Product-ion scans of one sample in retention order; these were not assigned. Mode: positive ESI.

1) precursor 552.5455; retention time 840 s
81.0700,0.9
95.0855,1.9
97.1014,0.7
109.1019,1.5
123.1180,0.6
254.2497,0.6
254.2867,1.0
266.2859,6.1
267.2885,1.2
268.2641,1.6
280.3007,1.1
284.2963,6.0
285.3002,1.0
298.3121,0.8
308.2966,11.4
309.3001,2.7
322.3114,1.6
326.3070,36.3
327.3107,8.2
328.3134,0.9
340.3227,4.7
341.3258,1.2
516.5177,2.1
517.5211,1.0
520.5134,1.1
534.5277,17.4
535.5310,7.0
536.5343,1.7
538.5231,5.2
552.5403,100.0

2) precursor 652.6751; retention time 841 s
95.0858,1.8
121.0649,1.8
144.0811,6.5
238.2541,10.0
239.2577,1.8
256.2651,19.2
257.2686,3.7
264.2704,2.4
265.2733,1.9
266.2855,15.3
267.2887,3.5
270.2808,1.9
274.2757,4.8
282.2804,1.8
284.2964,31.3
285.2997,7.0
294.3164,2.8
302.3069,7.6
312.3278,5.7
340.3592,4.1
368.3907,19.8
369.3934,5.7
396.4222,13.4
397.4262,4.0
616.6435,10.8
617.6458,5.6
634.6489,75.2
634.6670,67.0
634.7566,5.0
634.7843,2.7
634.8141,2.7
634.8424,2.3
635.6589,100.0
635.7593,1.8
636.6604,35.2
637.6625,6.4

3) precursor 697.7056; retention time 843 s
252.2700,1.8
264.2701,16.0
265.2541,5.5
265.2728,5.1
282.2807,25.8
283.2846,8.0
284.2957,3.3
292.3015,12.9
293.2850,3.3
293.3037,4.1
300.2915,20.9
301.2946,6.4
310.3123,21.5
311.3157,6.4
318.3019,8.4
319.3055,2.2
328.3229,18.0
329.3263,5.3
346.3339,7.1
347.3365,2.2
368.3910,6.6
369.3941,2.7
396.4225,7.8
397.4251,3.1
642.6601,2.2
643.6608,1.8
660.6694,20.9
661.6726,17.3
662.6756,4.9
678.6823,100.0
678.7860,2.2
678.8145,1.6
679.6854,91.3
679.7887,1.7
680.6865,42.4
681.6888,7.9

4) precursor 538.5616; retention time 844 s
81.0695,3.0
83.0851,1.5
95.0855,6.4
97.1014,2.2
109.1018,4.1
111.1170,1.2
123.1171,2.6
219.2124,1.7
237.2230,1.8
252.2700,2.6
254.2494,6.6
254.2852,2.5
255.2534,1.2
266.2859,21.2
267.2890,4.1
270.2800,2.1
280.3018,1.2
284.2962,18.2
285.3000,4.1
294.2808,4.8
308.2963,40.4
309.2999,9.1
312.2912,13.0
313.2946,2.6
326.3075,100.0
326.3562,1.3
327.3107,28.6
328.3139,3.7
480.5165,2.1
502.5016,7.4
503.5040,2.7
520.5119,58.5
521.5156,24.9
522.5179,4.6

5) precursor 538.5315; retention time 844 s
81.0695,1.4
83.0850,0.6
95.0856,2.6
97.1014,1.1
109.1017,1.9
123.1168,1.1
219.2127,0.9
237.2220,0.6
252.2713,1.2
254.2494,3.1
254.2855,1.3
255.2529,0.6
266.2858,9.9
267.2889,2.0
270.2811,0.9
280.3013,0.6
284.2961,8.3
285.3004,1.7
294.2806,2.0
308.2967,19.0
309.3000,4.4
312.2915,5.6
313.2945,1.3
326.3074,46.5
326.3560,0.6
327.3105,12.3
328.3122,1.5
480.5168,1.1
502.5010,3.3
503.5041,1.3
520.5119,27.9
521.5151,11.5
522.5183,2.4
538.5262,100.0

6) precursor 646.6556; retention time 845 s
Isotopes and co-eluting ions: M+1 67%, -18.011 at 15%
177.0554,3.1
197.0817,1.9
236.2380,1.5
238.2543,14.0
239.2580,3.3
250.2554,100.0
251.2578,33.7
252.2653,5.7
264.2700,22.5
265.2739,4.8
266.2857,1.5
268.2651,19.5
269.2683,4.4
270.2780,1.6
278.2862,3.3
280.3013,1.6
282.2809,9.7
284.2965,1.0
292.3011,4.7
293.3053,1.4
300.2922,1.3
382.4067,1.1
396.4223,7.0
397.4263,2.2
534.5278,10.4
552.5406,1.5
616.6427,3.0
617.6453,1.6
628.6430,9.2
629.6466,5.3
630.6511,1.9
632.6363,1.5
646.6532,25.3

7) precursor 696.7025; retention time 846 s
264.2701,12.0
265.2544,3.5
265.2726,2.8
266.2851,1.2
280.3010,1.2
282.2808,20.2
283.2844,4.0
284.2954,2.4
292.3016,9.1
293.2858,3.2
293.3037,2.5
300.2915,14.8
301.2946,3.4
310.3125,16.7
311.3158,3.6
318.3023,6.4
319.3050,1.4
328.3230,12.5
329.3267,3.0
346.3335,5.0
347.3362,1.3
368.3910,5.1
369.3946,1.5
396.4227,6.2
397.4265,1.7
642.6593,1.8
660.6693,18.4
661.6727,9.3
662.6758,2.9
678.6823,100.0
678.7859,1.7
678.8457,1.1
679.6843,74.9
680.6868,24.0
681.6886,5.6
682.6562,1.3

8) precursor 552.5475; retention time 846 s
81.0693,0.8
95.0859,2.0
97.1013,0.8
109.1016,1.2
123.1173,0.8
254.2482,0.5
254.2853,0.9
266.2858,7.0
267.2893,1.2
268.2649,2.2
280.3003,1.2
284.2966,6.5
285.2992,1.4
298.3120,0.6
308.2965,13.1
309.2999,3.3
322.3125,2.1
323.3146,0.6
326.3074,40.5
327.3106,10.0
328.3124,1.2
340.3230,5.9
341.3263,1.4
516.5170,1.9
517.5204,0.8
520.5125,0.7
534.5279,20.5
535.5315,7.9
536.5339,1.8
538.5226,2.8
552.5416,100.0

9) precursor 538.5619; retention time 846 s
81.0695,2.9
83.0848,1.4
95.0857,6.2
97.1012,2.4
109.1015,4.1
111.1176,1.3
123.1167,2.2
219.2130,2.5
252.2697,2.9
254.2495,6.2
254.2852,3.1
255.2541,1.3
266.2853,20.8
267.2893,4.8
270.2808,2.3
284.2964,17.9
285.2997,4.0
294.2814,4.7
308.2964,38.5
309.2997,9.6
312.2915,14.0
313.2957,2.7
326.3075,100.0
327.3105,28.1
328.3142,3.8
480.5179,2.5
502.5010,8.1
503.5043,3.1
520.5122,60.5
521.5153,24.8
522.5186,4.8

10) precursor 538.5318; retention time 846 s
81.0696,1.4
83.0851,0.7
95.0856,2.9
97.1012,1.0
109.1015,2.0
123.1170,0.9
135.1180,0.5
219.2128,0.6
237.2225,0.6
252.2701,1.3
254.2490,2.8
254.2858,1.3
255.2527,0.6
266.2858,9.6
267.2888,2.1
270.2812,1.2
284.2961,8.4
285.2996,1.6
294.2808,2.0
308.2964,17.6
309.2994,4.2
310.3035,0.5
312.2914,6.0
313.2948,1.4
326.3074,46.5
327.3105,12.4
328.3138,1.6
480.5170,1.1
502.5009,3.4
503.5059,1.5
520.5121,26.4
521.5157,10.9
522.5189,2.3
538.5255,100.0

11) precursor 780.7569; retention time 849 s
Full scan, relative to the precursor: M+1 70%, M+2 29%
237.2223,4.7
254.2493,10.6
266.2857,11.2
270.2800,2.2
272.2597,2.3
284.2964,26.5
285.2997,5.9
302.3069,5.4
328.2864,3.9
502.5012,9.9
503.5056,3.9
520.5216,100.0
520.5752,7.6
520.6060,5.7
520.6544,10.8
520.6846,2.5
521.5174,61.9
521.5799,2.9
522.5186,22.3
523.5220,3.1
534.5276,15.0
535.5310,5.9
538.5253,80.6
538.5875,4.0
538.6176,3.1
539.5271,52.0
540.5294,13.5
552.5384,9.6
553.5420,3.8
556.5333,24.0
557.5364,9.9
558.5397,2.4
762.7381,33.3
763.7414,21.1
764.7443,6.3
780.7502,33.6

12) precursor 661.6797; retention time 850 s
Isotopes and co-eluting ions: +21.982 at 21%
135.1176,1.2
236.2383,3.5
250.2548,12.4
251.2572,2.6
252.2700,20.1
253.2736,5.1
264.2715,100.0
264.3161,4.6
265.2736,60.2
266.2771,7.4
268.2657,2.5
280.3015,11.8
281.3054,3.3
282.2807,29.3
283.2839,7.9
284.2878,1.1
292.3025,85.2
292.3495,2.1
293.3051,40.6
294.3082,5.0
310.3120,15.3
311.3156,5.1
320.3327,1.3
368.3908,3.6
369.3947,1.5
396.4227,6.8
397.4254,2.6
548.5432,1.1
630.6582,4.0
631.6628,4.2
632.6672,1.3
642.6589,13.2
643.6623,12.8
644.6657,3.4
646.6544,2.4
661.6732,35.9

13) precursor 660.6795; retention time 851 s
121.1016,1.4
135.1169,1.3
236.2386,4.6
238.2535,1.2
250.2545,11.0
251.2577,1.7
252.2702,24.5
253.2732,5.0
264.2720,100.0
264.2978,8.7
264.3161,7.8
265.2736,53.9
266.2776,5.9
268.2647,1.8
280.3015,14.9
281.3050,3.2
282.2805,32.8
283.2840,7.0
292.3029,86.6
293.3049,38.4
294.3090,4.1
310.3123,19.3
311.3155,4.5
320.3327,1.8
368.3907,4.4
369.3947,1.3
396.4224,8.9
397.4263,2.9
630.6588,7.8
631.6613,3.6
642.6590,22.6
643.6626,12.4
644.6657,3.2
646.6536,1.1
660.6702,54.6

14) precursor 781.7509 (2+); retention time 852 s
237.2225,5.5
254.2491,12.9
255.2527,3.0
266.2857,12.7
267.2888,2.9
284.2964,28.1
285.2994,8.7
302.3068,5.6
328.2863,3.6
502.5010,9.6
503.5052,5.5
520.5200,100.0
520.5751,6.4
520.6063,5.1
520.6547,6.5
521.5175,70.7
521.5797,3.8
521.6085,3.0
522.5185,29.6
523.5227,4.5
534.5278,14.4
535.5313,8.9
538.5249,72.6
538.5880,3.4
539.5274,60.6
540.5294,19.7
552.5381,7.9
553.5416,5.7
556.5332,20.7
557.5366,12.7
558.5389,2.9
762.7379,26.6
763.7415,27.5
764.7442,8.8
781.7529,29.8
783.7565,4.4

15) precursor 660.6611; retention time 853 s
135.1175,1.4
236.2384,3.5
250.2544,7.9
251.2580,1.4
252.2701,19.5
253.2732,4.1
264.2715,100.0
264.3161,5.0
265.2734,46.4
266.2778,5.7
268.2648,1.5
280.3017,11.9
281.3048,2.6
282.2805,27.5
283.2841,5.6
284.2949,2.6
292.3024,85.3
292.3494,2.3
293.3049,29.3
294.3083,3.2
310.3123,15.4
311.3155,3.1
320.3326,1.3
368.3905,4.5
369.3941,1.1
396.4223,10.7
397.4255,2.4
420.4219,1.1
548.5422,1.4
630.6588,6.5
631.6613,2.9
642.6587,19.3
643.6625,10.4
644.6661,3.4
646.6533,1.1
660.6697,49.8

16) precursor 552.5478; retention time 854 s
81.0701,0.8
95.0862,1.5
97.1013,0.5
109.1017,1.0
123.1173,0.9
254.2848,0.7
266.2857,5.4
267.2889,1.5
268.2652,2.1
280.3009,0.9
284.2960,6.2
285.2998,1.3
298.3120,1.0
308.2966,9.6
309.2988,1.8
322.3124,1.5
326.3070,27.9
327.3106,6.5
328.3129,0.8
340.3226,4.5
341.3264,1.1
516.5162,1.5
517.5206,0.8
520.5114,0.7
534.5275,19.4
535.5311,7.8
536.5331,1.6
536.5791,1.3
537.5832,0.7
538.5241,2.6
552.5399,100.0

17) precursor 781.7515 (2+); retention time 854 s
237.2227,5.0
254.2494,11.5
255.2527,2.7
266.2856,11.5
267.2886,2.6
284.2966,26.5
285.2995,7.4
302.3070,4.9
328.2869,2.8
502.5015,7.9
503.5049,4.4
520.5152,100.0
520.5757,5.2
520.6060,4.2
520.6570,2.6
521.5172,74.0
521.5799,2.8
522.5187,26.9
523.5217,3.9
534.5283,14.1
535.5312,8.0
538.5244,75.3
538.5610,3.2
539.5272,63.4
540.5293,16.4
552.5385,7.7
553.5418,4.8
556.5332,18.0
557.5363,10.8
762.7380,24.4
763.7412,24.5
764.7444,7.4
765.7358,2.5
781.7519,28.6
783.7537,3.0
784.7410,2.8

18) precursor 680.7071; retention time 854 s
121.0652,3.6
254.2854,4.0
264.2707,5.8
265.2732,4.9
266.2858,49.6
267.2886,10.6
284.2970,82.1
285.2999,23.3
294.3170,9.4
300.2914,3.6
302.3069,28.0
303.3102,5.9
312.3279,18.4
313.3303,3.8
330.3379,4.7
368.3909,11.3
396.4227,60.6
397.4261,22.5
644.6742,25.5
645.6776,13.7
662.6770,75.9
662.6964,86.7
662.7235,59.7
662.7553,27.9
662.7908,13.6
662.8476,35.4
662.8777,7.7
662.9083,5.2
663.6822,74.7
663.7011,100.0
663.7604,9.3
663.7960,8.2
663.8516,6.0
663.8827,3.6
664.6920,87.7
665.6945,17.3

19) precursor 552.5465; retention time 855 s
81.0696,0.8
95.0855,1.5
97.1012,0.5
109.1017,1.1
123.1171,0.5
254.2859,0.7
266.2860,5.7
267.2890,1.4
268.2646,2.0
269.2683,0.5
280.3024,1.1
284.2963,5.9
285.3001,1.3
298.3112,0.7
308.2964,7.5
309.2993,1.7
322.3128,1.2
326.3070,24.9
327.3104,5.8
328.3129,0.7
340.3232,4.2
341.3253,0.8
516.5173,1.6
517.5191,0.7
534.5272,18.0
535.5314,8.5
536.5362,1.8
536.5789,4.1
537.5825,1.9
538.5225,1.6
552.5397,100.0

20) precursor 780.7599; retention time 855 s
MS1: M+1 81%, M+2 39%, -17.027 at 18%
237.2229,4.4
254.2496,9.4
266.2855,8.5
267.2884,1.9
272.2605,1.9
284.2962,22.3
285.2999,5.3
302.3067,4.4
328.2860,3.0
502.5019,7.5
503.5035,3.0
506.4960,2.1
520.5149,100.0
520.5759,5.0
520.6057,4.1
520.6571,2.5
520.6833,1.9
521.5167,65.1
522.5185,17.8
523.5221,2.4
534.5273,14.0
535.5314,6.4
538.5245,78.7
538.6168,1.9
539.5263,50.8
540.5293,11.3
541.5325,1.8
552.5387,9.0
553.5421,3.9
556.5333,19.7
557.5370,8.0
558.5401,1.9
762.7381,29.8
763.7413,18.2
764.7444,5.3
780.7494,33.7

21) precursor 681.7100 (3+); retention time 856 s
254.2856,2.2
266.2860,23.9
267.2891,6.3
284.2967,41.8
285.2997,13.7
286.3026,1.8
294.3173,4.1
302.3069,11.3
303.3104,3.5
312.3279,7.9
313.3312,2.3
330.3388,2.1
368.3906,4.9
396.4225,28.5
397.4256,11.9
398.4297,2.0
644.6744,10.2
645.6778,7.5
646.6807,2.0
662.6787,49.3
662.6982,59.7
662.7564,6.1
662.7917,5.1
662.8467,5.7
662.8793,2.5
663.6958,100.0
663.7604,4.7
663.7959,4.3
663.8250,1.7
663.8524,2.8
663.8826,1.8
664.6924,51.9
665.6945,10.0
681.7001,20.0
683.6611,2.7
684.6687,2.2

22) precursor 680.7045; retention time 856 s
254.2854,4.2
264.2705,4.0
266.2859,48.7
267.2889,10.8
284.2969,81.6
285.2998,24.2
294.3170,8.4
302.3071,28.8
303.3107,5.8
312.3278,18.5
313.3314,4.6
330.3380,4.7
368.3910,10.8
369.3937,3.6
396.4227,61.3
397.4257,19.9
644.6746,26.9
645.6773,13.5
646.6797,3.5
662.6770,75.7
662.6967,86.9
662.7239,60.7
662.7554,28.5
662.7910,13.9
662.8477,35.9
662.8777,8.0
662.9085,5.1
663.6823,74.1
663.7015,100.0
663.7605,9.5
663.7961,8.4
663.8515,6.4
663.8827,3.6
664.6924,87.0
665.6942,16.6
680.6970,56.2

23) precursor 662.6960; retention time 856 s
95.0858,0.5
250.2540,2.5
251.2587,0.5
252.2700,2.1
253.2740,0.8
264.2704,12.6
265.2732,9.9
266.2844,5.0
267.2881,0.8
270.2812,1.6
280.3007,0.6
281.3059,0.7
282.2804,1.9
283.2838,1.3
284.2962,6.4
285.3006,1.2
292.3011,5.7
293.3049,5.9
294.3114,1.4
310.3127,0.7
311.3166,0.5
312.3276,1.1
368.3903,1.8
369.3960,0.8
396.4228,11.3
397.4253,3.2
398.4289,0.5
548.5438,1.9
549.5466,0.8
630.6604,0.7
643.6628,1.9
644.6730,3.2
645.6777,1.6
646.6804,0.6
648.6695,15.8
662.6868,100.0

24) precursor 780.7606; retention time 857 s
237.2228,3.7
254.2493,6.4
266.2855,6.9
272.2597,1.6
284.2965,17.0
285.2999,3.5
302.3068,3.1
326.3069,1.2
328.2862,2.3
502.5015,5.4
503.5048,2.9
506.4971,1.9
520.5138,100.0
520.5501,4.2
520.6046,2.3
520.6566,1.4
520.6832,1.3
521.5158,65.2
522.5188,13.0
523.5230,1.8
524.5063,1.3
534.5279,12.8
535.5316,5.2
538.5236,87.3
539.5263,41.8
540.5288,9.3
541.5328,1.2
552.5391,7.7
553.5420,3.0
556.5335,15.2
557.5363,5.8
558.5390,1.2
762.7378,24.3
763.7417,14.3
764.7447,4.5
765.7299,2.3

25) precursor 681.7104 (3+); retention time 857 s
254.2857,1.8
266.2856,20.7
267.2892,6.0
284.2966,39.5
285.2997,12.2
286.3031,1.4
294.3167,3.6
302.3067,10.3
303.3102,3.4
312.3281,7.4
313.3312,2.2
330.3381,1.7
368.3905,4.5
369.3939,1.8
396.4224,26.3
397.4260,10.9
398.4291,1.6
644.6744,9.1
645.6771,7.0
646.6825,2.0
662.6794,52.2
662.6982,56.2
662.7566,4.8
662.7919,4.3
662.8212,1.8
662.8481,2.7
662.8784,2.0
663.6922,100.0
663.7606,4.0
663.7956,3.7
663.8538,1.7
663.8822,1.5
664.6919,50.2
665.6946,9.2
666.6992,1.5
683.6610,2.1

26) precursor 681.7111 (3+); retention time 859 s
254.2853,1.7
266.2858,18.5
267.2888,5.2
282.2813,1.5
284.2965,37.0
285.3001,11.2
294.3171,3.3
300.2924,1.4
302.3071,9.9
303.3104,3.4
312.3277,5.9
313.3305,1.9
330.3384,1.6
368.3907,4.0
369.3941,1.3
396.4226,24.3
397.4258,9.2
398.4299,1.5
644.6741,7.7
645.6771,6.3
646.6800,1.5
662.6812,62.2
662.6979,53.1
662.7571,3.9
662.7898,3.3
662.8783,1.5
663.6905,100.0
663.7935,2.5
663.8546,1.6
663.8821,1.3
664.6915,46.5
665.6944,8.1
666.6443,1.7
666.6961,1.3
683.6633,2.2
684.6695,1.8

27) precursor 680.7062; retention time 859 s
144.0810,2.4
254.2858,1.7
266.2857,22.8
267.2894,4.8
282.2809,2.1
284.2965,44.2
285.2995,10.6
294.3170,3.7
302.3068,13.9
303.3107,2.7
312.3278,7.9
313.3309,1.9
330.3390,2.2
368.3908,5.2
369.3943,1.5
396.4224,29.9
397.4254,8.9
398.4285,1.5
644.6744,11.4
645.6782,6.6
646.6806,1.4
662.6789,65.7
662.6981,74.0
662.7566,6.5
662.7920,6.0
662.8475,4.7
662.8786,2.9
662.9087,1.9
662.9387,1.7
663.6905,100.0
663.7940,3.0
663.8552,1.6
664.6914,43.2
665.6941,7.1
666.6464,1.6
680.6962,30.2

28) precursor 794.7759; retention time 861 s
165.0914,7.4
254.2494,2.5
266.2857,6.0
268.2646,5.8
284.2964,17.7
285.3006,3.8
298.3121,2.7
302.3070,3.1
328.2855,2.5
516.5175,5.7
517.5208,2.7
520.5119,38.1
521.5156,14.9
522.5203,3.3
534.5296,100.0
534.5931,3.1
534.6218,2.3
535.5314,65.3
536.5348,14.5
537.5381,1.9
538.5230,24.0
539.5264,9.7
540.5300,2.5
548.5449,2.7
552.5396,86.9
553.5418,45.3
554.5451,9.7
556.5338,3.9
566.5546,1.8
570.5492,15.5
571.5523,6.9
572.5565,1.8
776.7538,30.0
777.7570,18.5
778.7594,5.6
794.7648,37.6

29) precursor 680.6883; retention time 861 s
95.0855,1.0
121.0655,2.2
144.0810,3.4
254.2853,1.2
266.2857,17.5
267.2891,4.0
282.2808,2.2
283.2836,1.2
284.2964,36.5
285.3002,7.5
294.3172,2.9
302.3070,10.0
303.3102,1.8
312.3279,6.3
313.3308,1.4
330.3380,2.1
368.3905,3.5
396.4225,21.9
397.4258,6.1
398.4303,1.2
644.6747,9.6
645.6785,4.6
662.6294,1.1
662.6816,75.3
662.6978,60.5
662.7573,4.3
662.7899,3.4
662.8501,1.7
662.8786,1.6
662.9078,1.0
663.6901,100.0
663.7935,1.0
664.6919,33.6
665.6944,5.6
666.6418,1.6
680.6964,25.2

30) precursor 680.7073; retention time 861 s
121.0654,2.5
144.0814,2.4
254.2850,1.0
266.2857,12.2
267.2890,2.5
282.2805,1.7
284.2963,27.2
285.3002,5.4
294.3171,2.1
302.3069,7.1
303.3107,1.8
312.3272,4.3
313.3311,1.1
330.3374,1.2
368.3908,2.8
396.4227,16.4
397.4254,5.1
644.6736,6.5
645.6777,3.5
662.6875,100.0
662.7572,2.9
662.7895,2.3
663.6899,75.1
664.6921,24.0
665.6943,4.8
666.6409,1.3

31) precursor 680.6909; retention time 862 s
121.0652,10.9
138.0915,4.0
144.0810,2.7
266.2859,9.2
267.2888,2.2
282.2804,1.7
284.2963,19.7
285.2996,4.2
294.3167,1.4
300.2927,1.2
302.3065,6.0
303.3103,1.1
312.3281,3.4
368.3915,1.9
396.4232,11.6
397.4260,3.6
644.6758,5.2
645.6775,2.4
647.6362,1.1
648.6388,1.1
662.6863,100.0
663.6886,64.4
664.6912,16.9
665.6951,3.1
666.6418,1.6
680.6960,12.9

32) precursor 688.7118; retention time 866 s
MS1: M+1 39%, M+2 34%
135.1169,1.6
236.2382,2.8
250.2544,4.2
252.2700,6.3
264.2703,67.0
265.2732,15.1
266.2774,1.6
275.2756,1.6
280.2643,1.5
280.3014,35.2
281.3050,8.2
282.2806,8.1
283.2842,1.6
292.2993,100.0
292.3109,48.0
292.3295,13.7
292.3495,10.8
293.3051,84.7
294.3083,10.5
308.3335,1.6
310.3125,47.4
311.3152,10.5
312.3182,1.7
320.3330,18.5
321.3361,5.0
338.3435,2.7
396.4224,12.4
397.4263,3.4
420.4228,1.6
424.4540,2.3
658.6891,9.4
659.6936,5.9
670.6901,32.2
671.6930,19.7
672.6967,4.7
688.7018,85.4

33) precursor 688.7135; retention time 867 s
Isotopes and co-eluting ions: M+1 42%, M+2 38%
121.1012,1.6
135.1175,1.5
236.2390,4.0
250.2551,4.6
252.2702,6.7
264.2701,68.7
265.2731,14.7
266.2770,1.7
275.2751,1.7
280.2656,1.6
280.3013,34.6
281.3045,7.2
282.2811,8.5
283.2845,2.1
292.2995,100.0
292.3110,44.4
292.3305,10.8
292.3498,9.7
293.3050,81.2
294.3085,9.7
308.3323,1.8
310.3121,46.0
311.3156,10.6
312.3188,1.5
320.3334,17.4
321.3365,4.3
338.3430,2.0
396.4228,10.7
397.4262,4.2
420.4223,1.5
424.4538,2.7
658.6895,8.6
659.6936,5.3
670.6899,30.3
671.6934,17.9
672.6971,4.8

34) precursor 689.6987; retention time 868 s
236.2390,2.5
250.2544,2.7
252.2698,3.3
264.2701,36.3
265.2733,10.7
266.2771,1.1
280.3013,16.5
281.3050,4.8
282.2809,5.1
283.2846,1.2
292.3028,100.0
293.3050,53.5
294.3089,6.2
310.3123,22.0
311.3155,7.1
312.3198,1.0
320.3328,9.1
321.3361,2.9
396.4226,5.8
397.4257,2.4
424.4566,1.1
658.6907,3.6
659.6945,3.1
670.6904,13.3
671.6931,11.3
672.6974,3.5
689.7045,33.9

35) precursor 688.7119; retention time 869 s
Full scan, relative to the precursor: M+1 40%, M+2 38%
236.2386,2.6
250.2541,2.6
252.2701,3.5
264.2701,39.6
265.2732,7.9
280.3016,17.6
281.3047,4.0
282.2803,4.9
292.3029,100.0
293.3051,47.2
294.3085,5.5
310.3120,22.7
311.3158,5.5
312.3242,1.1
320.3327,9.4
321.3359,2.3
338.3446,1.3
396.4226,6.7
397.4264,2.1
420.4230,1.0
424.4537,1.5
658.6905,4.9
659.6947,2.8
670.6896,17.5
671.6935,10.4
672.6996,2.9

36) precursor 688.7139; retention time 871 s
236.2387,2.1
250.2553,2.1
252.2699,2.3
264.2702,28.8
265.2732,5.8
280.3015,13.1
281.3045,2.8
282.2811,3.9
292.3025,100.0
292.3495,2.4
293.3049,33.6
294.3090,4.4
310.3122,17.3
311.3156,4.0
312.3257,1.6
320.3334,6.9
321.3360,1.6
396.4223,6.4
397.4261,2.0
424.4543,2.1
658.6892,3.6
659.6948,2.2
670.6906,13.7
671.6939,7.4
672.6997,3.4

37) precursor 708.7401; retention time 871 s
266.2855,3.3
284.2962,7.3
285.2991,1.5
292.3015,2.7
293.3054,2.7
294.3167,8.1
295.3208,1.6
302.3068,2.3
312.3276,17.2
313.3308,4.0
322.3474,1.0
330.3384,4.7
331.3425,1.2
340.3593,1.8
368.3921,1.2
396.4224,9.6
397.4253,3.3
424.4535,4.4
425.4575,1.3
672.7055,5.9
673.7094,3.5
689.7057,1.3
690.7188,100.0
690.8236,2.5
690.8840,1.2
690.9133,1.2
691.7214,76.8
692.7230,26.8
693.7257,4.6

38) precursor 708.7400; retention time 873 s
266.2859,2.6
284.2966,6.9
285.3005,1.3
292.3017,1.3
293.3051,1.4
294.3169,6.6
295.3202,1.6
302.3067,2.1
312.3280,15.5
313.3314,3.7
330.3384,4.2
331.3416,1.2
340.3592,1.8
368.3914,1.0
396.4223,8.7
397.4259,2.7
424.4540,3.7
425.4563,1.2
672.7057,5.4
673.7101,3.1
690.7186,100.0
690.8233,1.5
690.8835,1.0
690.9136,1.0
691.7209,76.1
692.7233,22.2
693.7276,4.6
694.6716,1.0

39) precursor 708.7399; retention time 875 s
266.2854,2.3
284.2964,5.6
285.2996,1.1
294.3169,6.2
295.3197,1.4
302.3067,1.6
312.3280,12.9
313.3312,3.0
330.3389,4.0
340.3606,1.5
396.4223,7.3
397.4253,2.1
424.4540,3.1
425.4574,1.1
672.7061,4.3
673.7085,2.4
690.7181,100.0
691.7199,67.4
692.7243,19.3
693.7269,3.7
694.6748,1.3

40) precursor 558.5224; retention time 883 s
106.0655,10.7
118.0655,1.5
524.5240,100.0
524.6154,1.6
524.6680,1.3
524.6942,1.2
525.5261,64.0
526.5286,13.3
527.5326,1.8

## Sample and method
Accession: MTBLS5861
